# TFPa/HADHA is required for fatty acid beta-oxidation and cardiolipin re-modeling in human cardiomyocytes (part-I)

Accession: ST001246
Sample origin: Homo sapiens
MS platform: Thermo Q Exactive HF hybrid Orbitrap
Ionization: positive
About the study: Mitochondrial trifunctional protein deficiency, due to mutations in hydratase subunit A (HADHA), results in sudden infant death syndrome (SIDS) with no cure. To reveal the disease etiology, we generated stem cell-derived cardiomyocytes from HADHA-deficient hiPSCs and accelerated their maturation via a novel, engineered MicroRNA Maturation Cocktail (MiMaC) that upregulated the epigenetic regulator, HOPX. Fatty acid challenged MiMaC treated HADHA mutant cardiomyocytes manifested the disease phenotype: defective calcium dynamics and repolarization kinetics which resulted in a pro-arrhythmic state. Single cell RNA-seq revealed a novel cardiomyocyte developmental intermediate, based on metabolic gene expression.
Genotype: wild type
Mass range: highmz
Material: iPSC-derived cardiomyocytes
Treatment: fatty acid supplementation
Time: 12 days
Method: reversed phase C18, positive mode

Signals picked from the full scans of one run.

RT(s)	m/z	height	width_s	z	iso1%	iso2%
533	1501.9147	2.5e5	6	2	217	-
533	1480.4397	2.3e5	3	2	184	-
533	1576.3887	2.1e5	4	-	-	-
533	1477.9775	2.0e5	2	-	-	-
533	1473.2389	1.9e5	2	-	-	-
533	1542.3971	1.9e5	6	-	-	-
533	1427.9763	1.9e5	5	-	-	-
533	1520.8982	1.7e5	4	2	98	-
533	1499.4171	1.6e5	4	-	-	-
533	1524.0740	1.5e5	4	1	50	-
533	1525.8812	1.5e5	4	-	-	-
533	1507.9224	1.5e5	3	-	-	-
533	1509.4071	8.5e4	4	-	-	-
533	1550.3758	8.0e4	8	2	217	-
534	1467.7927	3.4e5	3	-	-	-
534	1572.0541	8.1e4	3	-	-	-
534	1571.8779	7.4e4	8	2	99	-
534	1449.7667	2.9e5	3	-	-	-
534	1491.9285	2.2e5	2	-	-	-
534	1786.2227	2.0e5	3	1	152	77
535	1523.0686	1.3e5	4	-	-	-
535	1554.8976	1.1e5	6	-	-	-
535	1465.9973	1.1e5	12	-	-	-
535	1568.8693	1.1e5	3	-	-	-
535	1531.8969	1.5e5	3	-	-	-
535	1588.3957	1.3e5	2	-	-	-
535	1522.4065	1.2e5	5	-	-	-
535	1511.4144	1.2e5	5	-	-	-
535	1526.8939	1.0e5	7	-	-	-
536	1490.9152	1.4e5	3	-	-	-
536	1564.8906	6.0e4	1	-	-	-
536	1579.3982	5.1e4	7	-	-	-
536	1551.3930	4.4e4	6	-	-	-
536	1546.4068	2.7e5	9	-	-	-
536	1569.8755	6.9e4	4	-	-	-
536	1500.4161	6.7e4	3	-	-	-
536	1509.4129	6.0e4	1	-	-	-
536	1609.8534	5.7e4	1	-	-	-
536	1532.3976	4.1e4	2	-	-	-
537	1524.4133	1.1e5	5	-	-	-
537	1580.3735	5.9e4	4	-	-	-
537	1563.8896	5.0e4	6	2	133	-
537	1451.0779	2.0e5	2	1	30	-
537	1574.3836	1.7e5	6	1	124	-
537	1491.9102	1.5e5	2	-	-	-
537	1467.2163	1.5e5	2	-	-	-
537	1547.4099	1.1e5	5	-	-	-
537	1578.8939	9.2e4	12	-	-	-
537	1565.4027	7.4e4	5	-	-	-
537	1606.3736	6.7e4	4	-	-	-
537	1469.2224	6.6e4	2	-	-	-
537	1560.8613	4.8e4	2	1	117	-
537	1582.3730	4.4e4	2	2	97	-
537	1626.8417	4.3e4	3	1	106	-
537	1606.8630	4.1e4	2	-	-	-
537	1701.8295	4.1e4	5	-	-	-
537	1593.3741	4.0e4	1	2	195	-
537	1673.3411	3.7e4	7	-	-	-
537	1609.3656	3.6e4	2	2	141	-
537	1651.3359	3.6e4	2	-	-	-
537	1561.3748	3.6e4	3	2	158	-
537	1544.8989	2.0e5	4	2	154	-
537	1546.9055	1.9e5	7	1	33	-
537	1468.1728	1.8e5	2	-	-	-
537	1450.1411	1.8e5	2	-	-	-
537	1467.1025	1.7e5	2	1	50	-
537	1450.1879	1.2e5	2	-	-	-
537	1450.0741	1.1e5	2	-	-	-
537	1583.9127	1.0e5	6	1	95	-
537	1691.7963	9.0e4	6	-	-	-
537	1567.8685	8.4e4	10	-	-	-
537	1589.8720	8.2e4	5	-	-	-
537	1577.3987	8.2e4	5	2	173	-
537	1602.8759	7.5e4	2	2	126	-
537	1555.9023	7.4e4	6	-	-	-
537	1551.8869	7.1e4	4	1	111	-
537	1608.8716	7.0e4	2	-	-	-
537	1554.4031	6.6e4	5	1	132	-
537	1650.8296	6.2e4	2	-	-	-
537	1656.8457	6.2e4	6	-	-	-
537	1591.8878	5.8e4	4	-	-	-
537	1573.3842	5.7e4	5	-	-	-
537	1451.2529	5.3e4	2	-	-	-
537	1467.2801	5.1e4	3	-	-	-
537	1601.3680	5.0e4	2	-	-	-
537	1523.4083	4.8e4	4	2	103	-
537	1544.4022	4.8e4	3	-	-	-
537	1621.8420	4.7e4	2	-	-	-
537	1611.8519	3.5e4	5	-	-	-
538	1631.8400	1.6e5	6	1	112	108
538	1642.8544	7.7e4	2	1	74	56
538	1612.8583	5.8e4	3	-	-	-
538	1562.8817	5.6e4	3	-	-	-
538	1690.8000	5.3e4	8	-	-	-
538	1672.8192	5.2e4	3	-	-	-
538	1632.3439	4.9e4	4	1	130	-
538	1580.8724	4.9e4	3	1	63	87
538	1615.3587	4.8e4	3	-	-	-
538	1750.7549	4.2e4	2	-	-	-
538	1533.3989	3.8e4	2	2	267	-
538	1625.8385	4.8e4	6	-	-	-
538	1566.4010	4.4e4	5	-	-	-
538	1613.3662	4.0e4	7	2	268	-
539	1553.9015	6.6e4	6	-	-	-
539	1512.4147	4.7e4	3	-	-	-
539	1583.3786	4.3e4	4	-	-	-
539	1648.3514	4.1e4	5	-	-	-
539	1619.3782	3.8e4	5	2	101	-
539	1586.8919	8.9e4	6	2	152	-
539	1563.3854	6.9e4	4	-	-	-
539	1594.8790	6.4e4	13	1	97	90
539	1592.8712	6.4e4	3	-	-	-
539	1646.8498	6.3e4	5	1	94	-
539	1605.8743	5.7e4	7	1	70	68
539	1564.8967	5.4e4	6	-	-	-
539	1585.3807	5.2e4	5	1	114	-
539	1556.9016	4.9e4	6	2	100	-
539	1747.7670	4.8e4	4	1	70	101
539	1654.8386	4.5e4	5	1	126	-
539	1692.3112	3.9e4	2	2	160	-
539	1507.9543	3.8e5	5	1	33	-
539	1660.8611	1.2e5	8	-	-	-
539	1571.9218	1.1e5	5	-	-	-
539	1526.4266	1.0e5	5	2	96	-
539	1614.8836	8.6e4	11	1	106	-
539	1543.4505	8.5e4	5	-	-	-
539	1590.4324	8.4e4	3	1	107	-
539	1556.4044	7.3e4	5	1	67	-
539	1616.3714	7.1e4	6	2	137	-
539	1643.8840	6.4e4	6	-	-	-
539	1585.9073	5.4e4	4	-	-	-
539	1777.7747	5.1e4	8	-	-	-
539	1637.8696	5.0e4	7	1	86	-
539	1676.8284	5.0e4	4	-	-	-
539	1548.4121	4.6e4	6	-	-	-
539	1651.8316	4.4e4	6	-	-	-
539	1663.8376	4.4e4	4	1	92	-
539	1537.4201	4.3e4	2	2	161	-
539	1696.8212	3.9e4	4	1	109	-
539	1578.4068	3.8e4	3	-	-	-
539	1687.3356	3.5e4	3	-	-	-
539	1657.3534	3.5e4	5	-	-	-
540	1600.9037	3.1e5	7	-	-	-
540	1657.8565	1.5e5	6	1	109	-
540	1532.4566	1.1e5	4	-	-	-
540	1536.9289	8.9e4	5	-	-	-
540	1603.9025	8.2e4	5	-	-	-
540	1572.4281	8.1e4	4	-	-	-
540	1718.8186	7.4e4	8	1	83	-
540	1689.8006	6.9e4	7	-	-	-
540	1629.3805	6.3e4	5	2	115	-
540	1641.8790	5.9e4	7	-	-	-
540	1634.3460	5.7e4	6	1	63	-
540	1694.8129	5.6e4	4	-	-	-
540	1597.3920	5.4e4	5	2	140	-
540	1621.8731	5.4e4	4	1	77	62
540	1659.3608	5.0e4	5	-	-	-
540	1567.4089	4.9e4	6	1	90	-
540	1540.9316	4.9e4	6	-	-	-
540	1699.8273	3.8e4	5	-	-	-
540	1779.7810	3.8e4	3	-	-	-
540	1626.3666	3.8e4	8	1	116	78
540	1594.4390	7.2e4	4	1	68	61
540	1584.3836	7.0e4	6	-	-	-
540	1646.3495	5.3e4	6	1	115	-
540	1601.4042	8.2e4	5	-	-	-
540	1572.9234	5.4e4	4	-	-	-
541	1542.4454	1.2e5	5	-	-	-
541	1658.3577	4.0e4	4	-	-	-
541	1683.8568	4.4e4	4	-	-	-
541	1659.8615	1.6e5	8	-	-	-
541	1754.7770	4.1e4	2	-	-	-
541	1677.8282	3.8e4	4	1	83	-
541	1652.8391	3.7e4	5	-	-	-
541	1655.3482	3.5e4	5	1	93	-
541	1600.3995	7.5e4	6	-	-	-
541	1626.9061	6.1e4	5	-	-	-
541	1532.9533	5.5e4	3	-	-	-
541	1609.9296	5.0e4	3	1	93	-
541	1757.7956	3.7e4	3	-	-	-
541	1726.8459	3.4e4	4	-	-	-
542	1601.9046	2.6e5	7	-	-	-
542	1599.9003	2.4e5	6	-	-	-
542	1717.8169	1.0e5	6	-	-	-
542	1715.8123	7.3e4	6	1	119	-
542	1459.9622	5.6e4	4	1	79	44
542	1437.9785	5.5e4	3	1	84	40
542	1653.8306	4.5e4	6	-	-	-
542	1604.8837	4.1e4	3	-	-	-
542	1621.8893	4.1e4	1	-	-	-
542	1687.8531	3.6e4	3	-	-	-
542	1571.4220	7.7e4	5	-	-	-
542	1774.7735	4.9e4	5	1	104	-
542	1700.8378	4.2e4	5	1	105	-
542	1673.8331	4.5e4	6	-	-	-
546	1547.9885	9.0e4	7	1	42	11
547	1443.9251	6.3e4	5	1	90	-
547	1555.4499	4.4e4	5	-	-	-
547	1467.9294	4.2e4	5	-	-	-
548	1569.9715	6.6e4	6	-	-	-
549	1416.9914	1.6e5	8	1	69	35
549	1421.9463	1.5e5	8	1	88	-
549	1399.9652	1.4e5	9	-	-	-
549	1496.0342	1.2e5	3	-	-	-
549	1684.8820	6.1e4	13	1	107	-
549	1465.9138	5.9e4	6	1	87	-
549	1628.9272	5.3e4	5	-	-	-
549	1555.9500	4.3e4	5	-	-	-
549	1468.9296	3.7e4	5	-	-	-
549	1556.4457	3.6e4	4	-	-	-
549	1744.8407	3.6e4	7	-	-	-
550	1469.9409	4.1e5	3	1	89	-
550	1491.9317	3.4e5	7	1	83	-
550	1546.9853	1.8e5	7	-	-	-
550	1527.0067	9.7e4	8	-	-	-
550	1625.9232	6.9e4	6	-	-	-
550	1683.8800	5.1e4	9	-	-	-
550	1686.8818	4.9e4	11	-	-	-
550	1607.8381	4.8e4	2	1	116	-
550	1585.4272	4.1e4	4	-	-	-
550	1457.4243	3.4e4	3	-	-	-
550	1567.9617	1.5e5	7	1	115	-
550	1549.8850	1.1e5	4	1	115	86
550	1627.9250	8.8e4	7	-	-	-
550	1593.8733	7.4e4	3	-	-	-
550	1552.8894	7.1e4	6	-	-	-
550	1563.3899	5.3e4	4	2	157	-
550	1720.8278	5.3e4	4	-	-	-
550	1750.7699	3.4e4	3	1	106	97
550	1506.4440	2.4e5	5	-	-	-
550	1495.4515	2.1e5	6	-	-	-
550	1530.4423	1.5e5	4	-	-	-
550	1535.4114	1.0e5	3	-	-	-
550	1543.4468	9.2e4	6	1	84	31
550	1559.4180	7.8e4	6	-	-	-
550	1492.4331	7.2e4	4	-	-	-
550	1693.8119	7.2e4	6	1	78	-
550	1588.4001	6.9e4	2	-	-	-
550	1575.3932	6.6e4	6	-	-	-
550	1572.4278	6.4e4	4	1	100	-
550	1565.3998	6.2e4	3	-	-	-
550	1595.8809	6.0e4	3	-	-	-
550	1631.3799	5.4e4	3	-	-	-
550	1619.3874	5.1e4	3	-	-	-
550	1610.8385	4.9e4	3	1	80	-
550	1665.8357	4.7e4	2	-	-	-
550	1551.0085	4.6e4	5	-	-	-
550	1604.8895	4.4e4	3	-	-	-
550	1622.8613	4.3e4	3	2	101	-
550	1592.3683	4.2e4	4	1	75	95
550	1778.7786	4.0e4	4	-	-	-
550	1620.8900	3.7e4	5	-	-	-
550	1551.3972	3.7e4	3	2	259	-
550	1480.9310	3.7e4	4	2	158	-
550	1624.8643	3.5e4	3	-	-	-
551	1678.8409	3.7e4	5	1	81	-
551	1615.3932	3.6e4	5	-	-	-
552	1534.4040	6.9e4	4	2	177	-
552	1695.8165	5.2e4	4	-	-	-
552	1632.3913	5.2e4	3	-	-	-
552	1595.3828	3.9e4	3	-	-	-
552	1535.9183	8.9e4	12	-	-	-
552	1502.4300	6.9e4	7	1	95	-
552	1564.3949	6.0e4	4	2	123	-
552	1640.8865	4.7e4	3	-	-	-
552	1494.4444	2.4e5	5	-	-	-
552	1482.9509	1.6e5	6	2	135	-
552	1516.4404	1.5e5	6	-	-	-
552	1576.3986	1.3e5	6	1	111	-
552	1400.9690	1.3e5	9	1	58	-
552	1503.9275	1.1e5	3	2	200	-
552	1585.9176	1.0e5	6	-	-	-
552	1591.8833	9.1e4	6	1	71	-
552	1554.9015	8.3e4	2	1	93	-
552	1545.0524	8.2e4	4	1	54	-
552	1579.4107	8.0e4	4	-	-	-
552	1533.9057	7.8e4	4	-	-	-
552	1570.8875	6.3e4	9	1	105	-
552	1635.3578	6.2e4	5	2	221	-
552	1491.4355	6.0e4	5	-	-	-
552	1511.4226	5.7e4	2	1	119	-
552	1526.9099	5.6e4	8	2	154	-
552	1582.3905	5.0e4	3	1	73	-
553	1489.9456	3.7e5	6	-	-	-
553	1511.9223	2.7e5	6	1	82	76
553	1469.1853	2.2e5	7	-	-	-
553	1452.0887	2.0e5	4	1	106	-
553	1453.1593	2.0e5	4	-	-	-
553	1540.1041	1.9e5	5	1	47	-
553	1452.2034	1.9e5	6	1	90	-
553	1634.8590	1.7e5	4	1	81	68
553	1469.1250	1.4e5	6	1	128	-
553	1474.1415	1.4e5	5	1	106	-
553	1474.1905	1.4e5	5	1	85	-
553	1544.4167	1.3e5	3	1	51	45
553	1486.4660	1.1e5	2	-	-	-
553	1580.9072	1.1e5	4	-	-	-
553	1523.4174	1.0e5	3	1	84	-
553	1528.0186	1.0e5	5	1	91	-
553	1481.9402	8.7e4	5	-	-	-
553	1556.4225	8.6e4	5	-	-	-
553	1644.8830	8.0e4	5	-	-	-
553	1613.8619	7.7e4	2	-	-	-
553	1587.9182	6.7e4	2	-	-	-
553	1552.3994	6.5e4	2	1	73	56
553	1605.3736	6.4e4	5	2	127	-
553	1566.4089	5.9e4	9	-	-	-
553	1540.4309	5.4e4	3	-	-	-
553	1550.0068	5.0e4	6	-	-	-
553	1550.4239	5.2e4	2	-	-	-
553	1469.2345	1.8e5	7	1	95	45
553	1553.1149	1.5e5	6	1	99	53
553	1513.4280	1.1e5	3	2	192	-
553	1433.9816	9.1e4	4	-	-	-
553	1475.0741	8.4e4	5	-	-	-
553	1501.4340	5.3e4	4	-	-	-
554	1485.4677	1.4e5	5	-	-	-
554	1493.4430	1.2e5	8	-	-	-
554	1485.9694	1.2e5	4	-	-	-
554	1490.9460	3.4e5	6	-	-	-
554	1539.0967	2.3e5	5	-	-	-
554	1482.4516	1.2e5	7	-	-	-
554	1569.8840	9.2e4	8	-	-	-
554	1788.2349	7.9e4	3	1	110	77
554	1472.4615	5.8e4	2	-	-	-
554	1525.0873	5.7e4	4	1	72	-
554	1300.9122	5.4e4	3	-	-	-
554	1542.1064	4.3e4	3	-	-	-
555	1525.4255	7.1e4	2	1	120	-
555	1534.9250	5.9e4	2	-	-	-
556	1546.9250	1.1e5	3	-	-	-
556	1556.9182	8.2e4	10	-	-	-
556	1499.4716	5.9e4	6	-	-	-
556	1517.4475	1.5e5	6	-	-	-
556	1595.8975	9.0e4	5	-	-	-
556	1569.4239	5.1e4	4	-	-	-
556	1479.1095	6.2e4	4	-	-	-
556	1434.9844	5.0e4	3	-	-	-
556	1616.3793	4.2e4	3	-	-	-
557	1510.4713	3.1e5	6	-	-	-
557	1510.9739	1.9e5	5	-	-	-
557	1590.9091	1.6e5	5	-	-	-
557	1605.8990	1.0e5	2	-	-	-
557	1562.4326	9.6e4	5	-	-	-
557	1620.3890	8.2e4	5	-	-	-
557	1536.4232	7.6e4	8	2	108	-
557	1638.8745	7.4e4	6	-	-	-
557	1495.2516	7.3e4	4	1	92	-
557	1565.1132	6.6e4	6	1	134	58
557	1550.4286	6.1e4	3	-	-	-
557	1570.4224	6.0e4	4	1	88	-
557	1568.4085	5.5e4	3	-	-	-
557	1565.4076	5.3e4	2	-	-	-
557	1580.1320	5.2e4	4	-	-	-
557	1501.0938	5.0e4	5	-	-	-
557	1598.3866	4.8e4	6	2	129	-
557	1614.8665	4.1e4	3	-	-	-
558	1532.4544	3.1e5	7	-	-	-
558	1538.9446	1.7e5	5	-	-	-
558	1589.4071	1.4e5	6	-	-	-
558	1578.4053	1.3e5	3	-	-	-
558	1748.3584	1.2e5	3	1	118	88
558	1666.4625	1.1e5	3	1	89	-
558	1496.2071	9.0e4	3	-	-	-
558	1529.4472	8.8e4	6	-	-	-
558	1664.4562	7.2e4	2	-	-	-
558	1479.2238	6.8e4	4	-	-	-
558	1581.9133	6.8e4	10	-	-	-
558	1593.9037	6.3e4	6	1	110	-
558	1601.4030	6.0e4	2	-	-	-
558	1666.8666	5.5e4	3	-	-	-
558	1612.9390	5.2e4	6	-	-	-
558	1627.8598	5.1e4	2	-	-	-
558	1580.4132	4.8e4	4	-	-	-
558	1552.9081	4.8e4	5	1	129	-
558	1712.8198	4.6e4	4	-	-	-
558	1623.3830	4.5e4	6	2	111	-
558	1653.8478	4.5e4	7	-	-	-
558	1608.3890	4.5e4	5	-	-	-
558	1595.3831	4.5e4	3	2	259	-
558	1705.8371	4.4e4	3	-	-	-
558	1584.8871	3.8e4	4	-	-	-
558	1677.8438	4.4e4	6	2	101	-
558	1579.9092	1.2e5	4	-	-	-
558	1565.9019	7.9e4	2	1	82	-
558	1527.9277	7.4e4	2	2	205	-
558	1664.8907	6.2e4	4	-	-	-
558	1646.8766	5.8e4	4	1	126	-
558	1541.4457	5.8e4	6	2	180	-
558	1562.9274	4.8e4	4	-	-	-
558	1636.3716	4.4e4	4	2	241	-
558	1612.4062	3.9e4	5	-	-	-
558	1460.9975	3.9e4	3	-	-	-
558	1751.7745	3.5e4	5	-	-	-
558	1532.9594	3.6e5	5	1	67	26
558	1530.9491	3.5e5	6	2	133	-
558	1601.9147	3.2e5	5	1	120	97
558	1533.4661	3.1e5	5	1	65	-
558	1544.4584	2.2e5	6	1	67	-
558	1559.9254	1.7e5	7	2	156	-
